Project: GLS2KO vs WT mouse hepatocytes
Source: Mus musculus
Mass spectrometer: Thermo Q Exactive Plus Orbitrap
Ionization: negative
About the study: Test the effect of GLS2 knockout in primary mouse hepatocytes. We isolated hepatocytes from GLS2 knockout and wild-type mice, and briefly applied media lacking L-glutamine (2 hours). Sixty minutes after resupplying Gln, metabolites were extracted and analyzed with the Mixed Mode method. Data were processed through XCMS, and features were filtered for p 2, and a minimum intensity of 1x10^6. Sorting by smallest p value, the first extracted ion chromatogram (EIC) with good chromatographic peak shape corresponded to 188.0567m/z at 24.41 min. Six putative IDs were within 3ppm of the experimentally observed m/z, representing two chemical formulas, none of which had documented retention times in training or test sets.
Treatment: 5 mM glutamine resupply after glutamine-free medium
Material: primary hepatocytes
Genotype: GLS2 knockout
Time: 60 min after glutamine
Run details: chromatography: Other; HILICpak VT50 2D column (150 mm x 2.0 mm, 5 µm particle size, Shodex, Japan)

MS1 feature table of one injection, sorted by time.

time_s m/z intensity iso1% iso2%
101 248.9609 1.2e7 4 1
101 316.9488 9.0e6 5 2
101 384.9366 5.0e6 6 2
101 452.9240 3.7e6 7 3
101 520.9110 2.3e6 9 3
101 588.8997 1.5e6 10 3
101 536.8849 1.2e6 7 1
101 604.8735 7.6e5 11 6
101 656.8884 6.3e5 12 4
101 724.8772 4.8e5 - -
101 672.8621 4.3e5 13 6
101 740.8510 4.0e5 14 -
110 112.8629 4.4e5 - -
128 126.9052 1.7e7 - -
128 194.8928 1.3e6 1 1
129 380.7152 7.4e5 - -
129 276.7998 3.6e5 - -
130 182.9890 3.3e5 - -
140 98.9493 8.3e5 - -
154 113.1085 3.4e5 3 -
161 113.1085 3.4e5 - -
163 114.9900 3.1e5 - -
170 114.9900 3.2e5 - -
179 112.8631 3.1e5 - -
194 112.8631 3.3e5 2 -
198 656.8883 6.6e5 - -
201 724.8771 6.0e5 - -
201 792.8659 4.3e5 - -
209 114.9900 3.0e5 - -
223 75.0089 5.4e5 - -
239 113.1083 3.0e5 - -
247 98.9492 7.9e5 - -
269 248.9609 1.2e6 - -
269 129.9758 5.8e5 1 -
269 211.8831 4.1e5 - -
271 194.8927 6.4e5 - -
272 327.9074 5.9e5 - -
272 127.0513 3.3e5 - -
278 126.9052 3.5e7 - -
278 276.7997 8.8e5 - -
281 180.9734 6.3e5 - -
284 172.0983 3.8e5 - -
285 194.8928 7.5e5 - -
287 126.9052 4.0e7 - -
287 98.9492 1.9e6 - -
287 316.9489 6.3e5 - -
287 100.9463 6.2e5 - -
287 172.0983 5.3e5 - -
287 174.0775 3.3e5 - -
295 126.9051 3.4e7 - -
295 194.8927 7.8e5 - -
295 180.9733 4.4e5 - -
303 248.9609 7.0e5 - -
304 127.0517 3.1e5 - -
306 127.0510 3.1e5 - -
309 380.7152 5.7e5 - -
310 126.7590 5.1e5 - -
312 126.9052 5.4e7 - -
312 98.9493 3.0e6 - -
312 371.9339 1.7e6 - -
312 75.0089 1.7e6 - -
312 100.9463 1.0e6 - -
312 194.8928 9.7e5 - -
312 103.0403 7.6e5 4 -
312 182.9890 3.7e5 3 -
313 276.7998 4.2e6 - -
313 248.8438 3.8e5 - -
316 292.7737 3.1e5 - -
318 264.9348 3.2e5 4 7
319 280.9089 8.7e5 - -
319 364.8709 6.3e5 5 19
319 196.9474 4.5e5 3 6
319 448.8323 3.5e5 - -
322 296.8830 2.2e6 4 22
322 380.8448 1.3e6 - -
322 212.9214 8.2e5 3 1
322 464.8062 7.1e5 6 30
322 382.8430 3.8e5 5 9
323 548.7669 4.7e5 7 38
326 128.9598 1.8e7 2 8
342 89.0246 1.9e6 3 1
342 210.8668 4.0e5 - -
345 103.0403 8.1e6 4 1
345 187.0018 3.7e5 5 6
360 182.9889 4.4e5 3 -
361 80.9170 6.3e5 - -
361 78.9190 5.2e5 - -
365 174.0775 5.2e5 - -
367 126.9052 3.9e7 - -
367 98.9493 1.4e6 - -
367 172.0983 7.0e5 - -
367 292.7739 6.5e5 - -
367 100.9463 4.4e5 - -
368 380.7154 5.7e5 - -
368 371.9340 3.2e5 5 -
369 194.8928 7.1e5 - -
370 332.9228 5.7e5 5 6
370 264.9348 5.1e5 4 6
371 468.8979 4.8e5 9 6
371 400.9106 4.8e5 5 6
